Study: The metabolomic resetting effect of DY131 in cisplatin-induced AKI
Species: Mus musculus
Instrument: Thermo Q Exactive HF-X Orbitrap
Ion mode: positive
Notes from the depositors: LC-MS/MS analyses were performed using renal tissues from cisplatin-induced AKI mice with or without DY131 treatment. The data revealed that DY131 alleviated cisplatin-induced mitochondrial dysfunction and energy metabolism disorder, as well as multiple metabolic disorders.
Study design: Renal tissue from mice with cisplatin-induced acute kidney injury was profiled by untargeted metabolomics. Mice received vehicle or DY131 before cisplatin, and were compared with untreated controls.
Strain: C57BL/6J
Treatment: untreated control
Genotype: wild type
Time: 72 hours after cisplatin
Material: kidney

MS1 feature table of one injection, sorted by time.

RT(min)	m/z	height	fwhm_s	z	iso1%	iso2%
7.48	212.1	5.5e4	20	-	-	-
7.48	286.1	3.5e4	21	-	-	-
7.48	320.1	3.4e4	4	-	-	-
7.48	315.1	2.2e4	8	-	-	-
7.50	351.2	2.5e5	11	-	-	-
7.50	468.1	2.4e5	6	1	32	-
7.50	83.1	2.3e5	62	-	-	-
7.50	695.1	2.0e5	5	-	-	-
7.50	412.1	1.6e5	4	-	-	-
7.50	264.0	1.4e5	5	1	23	-
7.50	559.1	1.4e5	3	-	-	-
7.50	109.1	1.3e5	69	-	-	-
7.50	717.1	7.2e4	4	-	-	-
7.50	450.1	6.3e4	6	-	-	-
7.50	223.1	6.3e4	7	-	-	-
7.50	300.2	5.1e4	7	-	-	-
7.50	119.0	3.6e4	12	-	-	-
7.50	392.0	3.3e4	4	-	-	-
7.50	201.1	2.2e4	11	-	-	-
7.51	282.1	2.1e5	4	-	-	-
7.51	269.1	1.3e5	4	-	-	-
7.51	284.2	7.4e4	7	-	-	-
7.51	256.3	7.1e4	45	-	-	-
7.51	237.2	6.9e4	50	-	-	-
7.51	386.0	5.8e4	6	-	-	-
7.51	207.2	2.9e4	8	-	-	-
7.51	85.1	2.8e4	20	-	-	-
7.51	425.0	2.7e4	5	-	-	-
7.51	307.1	2.0e4	13	-	-	-
7.53	235.1	2.3e5	5	-	-	-
7.53	268.1	1.4e5	6	-	-	-
7.53	152.1	7.8e4	46	-	-	-
7.53	218.1	5.7e4	7	-	-	-
7.53	407.1	2.9e4	4	-	-	-
7.53	179.1	2.1e4	43	-	-	-
7.54	310.1	5.2e4	12	-	-	-
7.54	419.3	3.1e4	14	-	-	-
7.54	238.2	3.0e4	18	-	-	-
7.54	178.0	2.5e4	9	-	-	-
7.56	288.3	2.3e5	28	-	-	-
7.56	168.1	1.8e5	4	-	-	-
7.56	405.0	1.3e5	3	-	-	-
7.56	257.1	8.2e4	19	-	-	-
7.56	190.1	8.0e4	5	-	-	-
7.56	209.2	6.5e4	16	-	-	-
7.56	251.0	6.2e4	5	-	-	-
7.56	253.1	5.5e4	11	-	-	-
7.56	214.1	5.2e4	7	-	-	-
7.56	429.0	3.2e4	5	-	-	-
7.56	498.1	3.0e4	6	-	-	-
7.56	293.1	2.3e4	7	-	-	-
7.57	353.1	3.4e5	3	-	-	-
7.57	341.1	3.2e5	7	-	-	-
7.57	126.1	2.0e5	10	-	-	-
7.57	587.3	2.0e5	4	-	-	-
7.57	587.8	8.3e4	4	-	-	-
7.59	318.1	2.1e5	5	-	-	-
7.59	106.1	5.9e4	44	-	-	-
7.61	542.1	2.0e5	5	1	19	-
7.61	428.0	1.1e5	5	-	-	-
7.61	524.1	1.1e5	5	-	-	-
7.61	686.1	8.2e4	7	-	-	-
7.61	221.1	6.2e4	4	-	-	-
7.61	322.1	5.5e4	5	-	-	-
7.62	364.1	3.0e5	8	-	-	-
7.62	219.1	8.8e4	11	-	-	-
7.62	317.1	7.4e4	7	-	-	-
7.62	80.0	5.1e4	34	-	-	-
7.62	439.0	2.8e4	4	-	-	-
7.64	182.1	2.5e5	4	-	-	-
7.64	284.2	5.8e4	8	-	-	-
7.64	409.2	4.2e4	6	-	-	-
7.64	336.1	3.2e4	6	-	-	-
7.64	150.1	2.3e4	20	-	-	-
7.65	232.1	8.8e4	4	-	-	-
7.65	99.1	7.1e4	8	-	-	-
7.65	359.0	6.0e4	5	-	-	-
7.65	146.1	5.3e4	21	-	-	-
7.65	200.1	4.6e4	31	-	-	-
7.65	163.1	3.5e4	11	-	-	-
7.65	181.2	2.7e4	38	-	-	-
7.65	81.0	1.8e4	9	-	-	-
7.67	256.3	5.7e4	6	-	-	-
7.67	303.2	3.7e4	6	-	-	-
7.68	375.1	1.1e5	6	-	-	-
7.68	233.1	6.1e4	6	-	-	-
7.68	287.1	6.0e4	6	-	-	-
7.68	620.1	5.6e4	5	-	-	-
7.68	842.1	5.4e4	7	-	-	-
7.68	278.1	5.1e4	6	-	-	-
7.68	85.1	2.5e4	11	-	-	-
7.68	457.1	2.3e4	7	-	-	-
7.70	319.1	3.3e5	5	1	10	-
7.70	208.2	3.0e5	36	1	18	-
7.70	298.2	1.0e5	13	-	-	-
7.70	196.0	1.0e5	11	-	-	-
7.70	246.1	7.9e4	7	-	-	-
7.70	199.2	4.0e4	6	-	-	-
7.70	74.1	3.2e4	13	-	-	-
7.70	472.2	3.0e4	4	-	-	-
7.71	420.2	1.3e5	5	-	-	-
7.71	465.1	1.2e5	7	-	-	-
7.71	265.0	5.1e4	6	-	-	-
7.71	302.2	4.1e4	14	-	-	-
7.73	423.0	2.3e5	6	1	14	-
7.73	84.0	1.1e5	33	-	-	-
7.73	511.1	1.1e5	4	-	-	-
7.73	289.1	9.1e4	9	-	-	-
7.73	256.3	6.5e4	4	-	-	-
7.73	264.1	6.2e4	11	-	-	-
7.73	327.1	4.2e4	8	-	-	-
7.73	308.1	3.9e4	7	-	-	-
7.73	158.1	3.9e4	40	-	-	-
7.73	340.1	3.4e4	4	-	-	-
7.73	441.1	3.2e4	6	-	-	-
7.74	486.0	1.9e5	4	-	-	-
7.74	192.0	5.9e4	8	-	-	-
7.74	210.0	4.4e4	16	-	-	-
7.74	416.1	3.6e4	8	-	-	-
7.74	483.1	3.5e4	5	-	-	-
7.74	306.1	3.1e4	6	-	-	-
7.74	230.1	2.5e4	8	-	-	-
7.76	204.1	2.4e5	7	-	-	-
7.76	202.1	1.8e5	6	-	-	-
7.76	300.1	1.8e5	7	1	10	-
7.76	273.1	1.3e5	6	-	-	-
7.76	186.1	1.3e5	7	-	-	-
7.76	321.1	3.4e4	7	-	-	-
7.76	297.1	2.5e4	6	-	-	-
7.78	256.3	6.6e4	5	-	-	-
7.78	199.0	3.5e4	63	-	-	-
7.78	408.2	2.9e4	12	-	-	-
7.79	380.1	1.9e5	5	-	-	-
7.79	371.0	1.4e5	7	-	-	-
7.79	322.0	1.0e5	4	-	-	-
7.79	396.1	8.4e4	5	-	-	-
7.79	697.1	7.6e4	4	-	-	-
7.79	140.1	5.7e4	7	-	-	-
7.79	260.1	5.4e4	8	-	-	-
7.79	312.1	4.9e4	6	-	-	-
7.79	209.2	4.6e4	5	-	-	-
7.79	178.1	2.0e4	11	-	-	-
7.79	216.1	1.6e4	13	-	-	-
7.81	324.2	1.4e5	7	1	31	-
7.81	314.2	5.5e4	7	-	-	-
7.81	294.0	3.8e4	5	-	-	-
7.81	115.1	3.1e4	29	-	-	-
7.82	405.0	3.3e5	7	-	-	-
7.82	447.1	3.2e5	4	-	-	-
7.82	324.1	2.5e5	4	-	-	-
7.82	96.0	1.9e5	78	-	-	-
7.82	225.2	1.0e5	11	-	-	-
7.82	315.1	8.4e4	5	-	-	-
7.82	337.1	7.4e4	26	1	29	-
7.82	293.1	6.0e4	3	-	-	-
7.82	527.1	3.3e4	6	-	-	-
7.82	305.1	3.2e4	5	-	-	-
7.82	286.1	1.9e4	8	-	-	-
7.84	584.1	8.0e4	7	-	-	-
7.84	224.1	7.1e4	8	-	-	-
7.84	422.0	5.5e4	6	-	-	-
7.84	369.1	4.3e4	8	-	-	-
7.84	322.2	2.3e4	11	-	-	-
7.84	270.1	1.6e4	18	-	-	-
7.86	277.1	1.3e5	4	1	11	-
7.86	313.0	7.0e4	6	-	-	-
7.86	168.1	2.7e4	21	-	-	-
7.86	267.1	2.5e4	6	-	-	-
7.87	284.1	3.0e5	6	1	10	-
7.87	83.1	2.2e5	22	-	-	-
7.87	302.1	1.5e5	5	-	-	-
7.87	696.1	4.7e4	4	-	-	-
7.87	344.1	4.2e4	9	-	-	-
7.87	370.1	3.6e4	7	-	-	-
7.87	233.1	3.3e4	13	-	-	-
7.89	181.2	3.1e4	26	-	-	-
7.90	661.1	1.4e5	5	1	17	-
7.90	486.1	9.9e4	4	-	-	-
7.90	229.1	7.8e4	7	-	-	-
7.90	207.1	7.8e4	49	-	-	-
7.90	663.1	5.8e4	4	-	-	-
7.90	431.1	4.3e4	4	-	-	-
7.90	304.2	3.7e4	3	-	-	-
7.92	176.0	5.9e4	7	-	-	-
7.92	177.1	2.1e4	13	-	-	-
7.92	210.2	1.6e4	10	-	-	-
7.93	201.0	3.0e4	11	-	-	-
7.93	303.0	2.9e4	8	-	-	-
7.93	280.2	1.9e4	7	-	-	-
7.95	192.0	3.1e5	5	1	6	-
7.95	288.3	1.8e5	6	1	24	-
7.95	631.1	1.4e5	4	-	-	-
7.95	274.1	1.1e5	6	-	-	-
7.95	106.1	5.6e4	24	-	-	-
7.95	281.0	5.1e4	8	-	-	-
7.95	373.9	2.4e4	7	-	-	-
7.95	365.0	2.2e4	11	-	-	-
7.95	502.1	2.0e4	12	-	-	-
7.95	203.0	1.5e4	8	-	-	-
7.96	208.2	2.9e5	14	-	-	-
7.96	198.1	1.3e5	17	-	-	-
7.96	296.0	5.1e4	4	-	-	-
7.96	358.1	3.9e4	10	-	-	-
7.96	372.1	3.2e4	7	-	-	-
7.98	483.0	5.9e4	7	-	-	-
7.98	279.0	3.4e4	7	-	-	-
7.98	501.1	3.4e4	4	-	-	-
7.98	309.2	2.4e4	7	-	-	-
8.00	242.0	7.8e4	6	-	-	-
8.00	450.0	7.2e4	4	-	-	-
8.00	478.1	4.1e4	4	-	-	-
8.00	499.0	4.0e4	11	-	-	-
8.01	679.1	2.6e5	4	1	19	-
8.01	319.2	1.3e5	7	-	-	-
8.01	253.1	1.2e5	5	1	17	-
8.01	256.3	6.9e4	15	-	-	-
8.01	119.1	5.6e4	6	-	-	-
8.01	272.1	4.1e4	8	-	-	-
8.01	85.1	2.9e4	29	-	-	-
8.01	216.1	1.6e4	9	-	-	-
8.03	82.1	2.3e5	17	-	-	-
8.03	362.0	1.3e5	6	-	-	-
8.03	80.0	7.2e4	35	-	-	-
8.03	212.2	4.5e4	22	-	-	-
8.04	219.1	3.3e5	6	1	24	-
8.04	155.0	2.2e5	6	-	-	-
8.04	108.1	5.3e4	15	-	-	-
8.04	569.1	4.8e4	5	-	-	-
8.06	364.1	2.5e5	7	-	-	-
8.06	346.1	1.8e5	7	-	-	-
8.06	164.0	1.7e5	9	-	-	-
8.06	194.1	1.5e5	12	-	-	-
8.06	377.1	9.2e4	5	-	-	-
8.06	305.0	8.7e4	7	-	-	-
8.06	367.0	6.5e4	6	-	-	-
8.06	200.1	3.4e4	7	-	-	-
8.06	183.1	3.3e4	10	-	-	-
8.06	494.2	3.0e4	5	-	-	-
8.06	269.1	2.1e4	17	-	-	-
8.07	424.1	9.7e4	5	-	-	-
8.07	468.1	5.3e4	6	-	-	-
8.07	280.2	1.8e4	15	-	-	-
8.09	530.8	1.6e5	4	-	-	-
8.09	261.2	1.3e5	5	-	-	-
8.09	531.3	6.8e4	4	-	-	-
8.09	444.0	4.6e4	10	-	-	-
8.09	281.1	3.1e4	6	-	-	-
8.09	326.1	2.6e4	8	-	-	-
8.09	191.1	2.5e4	19	-	-	-
8.10	389.1	1.4e5	9	1	20	-
8.10	321.1	1.1e5	9	-	-	-
8.10	138.0	1.0e5	7	-	-	-
8.10	561.2	7.7e4	5	-	-	-
8.10	256.3	6.2e4	8	-	-	-
8.10	727.4	5.5e4	4	-	-	-
8.10	320.1	4.9e4	6	-	-	-
8.10	727.0	4.8e4	5	-	-	-
8.10	251.1	2.1e4	9	-	-	-
8.10	308.2	2.0e4	8	-	-	-
8.12	268.1	4.0e4	7	-	-	-
8.12	352.1	3.3e4	5	-	-	-
8.12	413.0	3.3e4	5	-	-	-
8.12	191.2	2.8e4	7	-	-	-
8.12	312.1	2.4e4	7	-	-	-
8.13	856.1	4.9e4	6	-	-	-
8.13	107.0	2.0e4	9	-	-	-
8.13	179.1	1.5e4	6	-	-	-
8.13	161.1	1.4e4	23	-	-	-
8.15	292.1	1.6e5	5	-	-	-
8.15	469.1	4.7e4	6	-	-	-
8.15	200.1	3.1e4	6	-	-	-
8.15	177.1	2.4e4	7	-	-	-
8.15	227.2	2.2e4	4	-	-	-
8.15	322.2	1.4e4	8	-	-	-
8.17	317.0	1.8e4	7	-	-	-
8.17	245.1	1.7e4	5	-	-	-
8.18	291.1	2.3e5	6	-	-	-
8.18	276.1	1.9e5	6	-	-	-
8.18	227.0	5.6e4	6	-	-	-
8.20	278.1	7.0e4	5	-	-	-
8.20	214.0	4.7e4	12	-	-	-
8.20	405.0	3.3e4	6	-	-	-
8.20	255.1	2.8e4	5	-	-	-
8.20	250.1	2.4e4	9	-	-	-
8.21	425.0	2.1e5	7	1	39	-
8.21	442.9	1.0e5	7	-	-	-
8.21	238.0	5.1e4	6	-	-	-
8.21	676.1	1.9e4	6	-	-	-
8.21	295.0	1.3e4	4	-	-	-
8.23	272.1	1.1e5	6	-	-	-
8.23	370.1	7.5e4	5	-	-	-
8.24	399.1	2.1e5	11	1	15	-
8.26	205.1	2.9e5	6	-	-	-
8.26	605.3	1.2e5	4	-	-	-
8.27	166.0	2.0e5	9	-	-	-
8.27	225.2	8.0e4	41	-	-	-
8.29	183.4	3.0e5	7	-	-	-
8.29	184.8	2.8e5	6	-	-	-
8.29	140.0	1.7e5	7	-	-	-
8.29	427.1	8.2e4	6	-	-	-
8.29	323.1	4.6e4	13	-	-	-
8.30	99.0	2.5e5	12	-	-	-
8.30	260.2	1.5e5	6	-	-	-
8.30	340.0	1.3e5	12	-	-	-
8.30	381.0	8.6e4	6	-	-	-
8.30	342.0	5.5e4	12	-	-	-
8.30	228.2	3.8e4	36	-	-	-
8.30	151.1	3.7e4	27	-	-	-
8.32	441.0	8.4e4	13	-	-	-
8.32	366.1	7.7e4	11	-	-	-
8.32	219.0	7.5e4	123	-	-	-
8.32	209.2	6.4e4	33	-	-	-
8.32	155.1	4.4e4	34	-	-	-
8.34	240.1	2.3e5	18	-	-	-
8.34	329.2	9.0e4	3	-	-	-
8.35	405.0	2.7e5	4	-	-	-
8.35	238.1	1.5e5	4	-	-	-
8.35	211.1	9.4e4	16	-	-	-
8.37	312.0	1.2e5	4	-	-	-
8.37	196.1	4.4e4	6	-	-	-
8.37	223.1	2.9e4	9	-	-	-
8.38	318.2	5.1e4	4	-	-	-
8.38	419.3	3.9e4	8	-	-	-
8.38	177.0	2.7e4	9	-	-	-
8.40	141.1	1.4e5	86	-	-	-
8.40	365.0	9.4e4	3	-	-	-
8.40	255.1	7.2e4	10	-	-	-
8.40	272.1	4.9e4	6	-	-	-
8.40	290.1	2.9e4	7	-	-	-
8.41	137.1	9.8e4	48	-	-	-
8.41	200.1	4.1e4	4	-	-	-
8.44	288.3	1.8e5	9	-	-	-
8.44	508.0	1.3e5	5	-	-	-
8.44	80.0	5.9e4	8	-	-	-
8.44	460.0	3.2e4	6	-	-	-
8.44	887.1	2.4e4	4	-	-	-
8.46	550.0	2.5e5	4	-	-	-
8.46	203.1	1.9e5	3	-	-	-
8.46	324.2	2.8e4	9	-	-	-
8.46	177.1	2.5e4	9	-	-	-
8.46	161.1	1.1e4	14	-	-	-
8.48	256.1	1.9e5	11	-	-	-
8.48	254.0	1.2e5	6	-	-	-
8.48	332.1	1.1e5	6	-	-	-
8.48	270.2	4.8e4	9	-	-	-
8.48	414.2	4.1e4	7	-	-	-
8.48	150.1	3.5e4	8	-	-	-
8.48	119.1	3.1e4	11	-	-	-
8.48	164.0	2.6e4	24	-	-	-
8.48	347.1	2.4e4	11	-	-	-
8.48	353.2	2.3e4	6	-	-	-
8.48	321.0	1.8e4	19	-	-	-
8.48	189.0	1.8e4	9	-	-	-
8.49	425.0	1.5e5	6	1	24	-
8.49	350.1	1.2e5	5	-	-	-
8.49	237.2	7.2e4	44	-	-	-
8.49	695.0	6.6e4	4	-	-	-
8.49	325.2	2.3e4	19	-	-	-
8.49	301.1	2.3e4	9	-	-	-
8.51	276.2	8.3e4	6	-	-	-
8.51	187.1	4.3e4	28	-	-	-
8.51	273.0	2.5e4	13	-	-	-
8.51	135.1	1.4e4	7	-	-	-
8.52	145.1	3.1e5	8	-	-	-
8.52	379.0	5.7e4	5	-	-	-
8.52	316.2	3.1e4	7	-	-	-
8.52	423.1	2.4e4	5	-	-	-
8.54	265.1	1.8e5	10	-	-	-
8.54	485.1	5.5e4	6	-	-	-
8.54	744.1	5.5e4	4	-	-	-
8.54	223.1	4.7e4	8	-	-	-
8.55	279.1	1.2e4	12	-	-	-
8.57	288.3	1.9e5	11	-	-	-
8.57	464.1	7.4e4	7	-	-	-
8.57	220.0	1.1e4	8	-	-	-
8.59	139.1	7.9e4	24	-	-	-
8.59	391.1	5.1e4	4	-	-	-
8.59	412.1	4.2e4	6	-	-	-
8.59	277.1	3.9e4	16	-	-	-
8.59	199.0	3.5e4	48	-	-	-
8.60	394.1	2.0e5	5	-	-	-
8.60	165.0	2.0e5	13	-	-	-
8.60	566.0	1.7e5	4	-	-	-
8.60	458.0	7.2e4	6	-	-	-
8.60	80.0	4.3e4	93	-	-	-
8.60	271.1	2.1e4	7	-	-	-
8.60	299.2	1.7e4	12	-	-	-
8.62	209.2	4.9e4	10	-	-	-
8.62	955.2	2.4e4	5	-	-	-
8.63	363.1	7.9e4	4	-	-	-
8.65	177.1	2.3e4	10	-	-	-
8.68	285.1	1.1e5	12	-	-	-
8.68	133.1	8.5e4	13	-	-	-
8.68	259.2	7.9e4	16	-	-	-
8.68	189.1	7.6e4	12	-	-	-
8.70	375.2	1.3e5	5	-	-	-
8.70	442.7	2.4e4	5	-	-	-
8.70	189.0	1.7e4	9	-	-	-
8.70	443.2	1.3e4	5	-	-	-
8.71	948.7	9.0e4	4	-	-	-
